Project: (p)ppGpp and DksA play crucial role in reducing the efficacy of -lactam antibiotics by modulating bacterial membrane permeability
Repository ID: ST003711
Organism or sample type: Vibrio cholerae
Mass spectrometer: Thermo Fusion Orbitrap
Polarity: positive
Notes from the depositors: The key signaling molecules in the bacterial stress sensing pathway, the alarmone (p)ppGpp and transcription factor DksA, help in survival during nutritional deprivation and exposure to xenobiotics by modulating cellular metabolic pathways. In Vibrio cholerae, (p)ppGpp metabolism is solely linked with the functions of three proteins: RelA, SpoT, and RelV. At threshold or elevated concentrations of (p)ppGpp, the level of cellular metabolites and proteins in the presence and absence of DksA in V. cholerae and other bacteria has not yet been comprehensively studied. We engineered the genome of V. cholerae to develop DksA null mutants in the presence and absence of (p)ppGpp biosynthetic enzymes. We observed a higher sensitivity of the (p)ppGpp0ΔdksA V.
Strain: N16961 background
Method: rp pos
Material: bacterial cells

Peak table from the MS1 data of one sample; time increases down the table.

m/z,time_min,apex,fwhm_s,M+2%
201.1849,13.37,5.0e3,12,-
161.1325,13.37,4.1e3,9,-
201.1122,13.40,4.9e3,41,-
103.0391,13.40,3.9e3,18,-
597.6785,13.43,5.9e3,11,-
177.1274,13.43,4.5e3,19,-
219.2108,13.43,4.1e3,30,-
272.2666,13.43,3.8e3,21,-
148.9758,13.46,3.8e4,80,-
229.1799,13.46,7.2e3,103,-
191.1278,13.46,5.5e3,23,-
215.2006,13.46,5.0e3,39,-
279.2723,13.46,4.3e3,14,-
243.1955,13.52,6.2e3,91,-
321.3195,13.52,5.4e3,12,-
191.1794,13.52,4.2e3,22,-
186.1570,13.55,5.8e3,23,-
152.0165,13.55,5.5e3,48,-
112.0758,13.55,5.5e3,23,-
119.0704,13.55,5.1e3,30,-
95.0605,13.55,4.9e3,27,-
327.0082,13.55,4.1e3,29,-
70.0653,13.55,4.0e3,9,-
183.1015,13.58,1.1e4,30,-
129.0544,13.58,9.7e3,7,-
117.0547,13.58,5.9e3,48,-
167.0692,13.58,3.8e3,16,-
241.2048,13.61,5.8e3,28,-
430.0890,13.61,5.4e3,14,-
373.0806,13.61,5.1e3,16,-
151.0452,13.61,4.1e3,11,-
179.1057,13.64,5.5e3,37,-
148.9757,13.67,4.1e4,7,-
158.0812,13.67,6.4e3,71,-
195.1000,13.67,4.7e3,16,-
133.9601,13.67,4.5e3,14,-
334.1438,13.67,3.7e3,12,-
112.0839,13.67,3.4e3,16,-
165.1387,13.70,5.9e3,69,-
100.0394,13.70,4.7e3,36,-
187.1693,13.70,3.8e3,12,-
150.1125,13.73,4.7e3,14,-
173.9615,13.73,3.9e3,21,-
321.3194,13.76,4.8e3,9,-
250.2013,13.76,3.9e3,18,-
165.0910,13.81,2.7e4,16,-
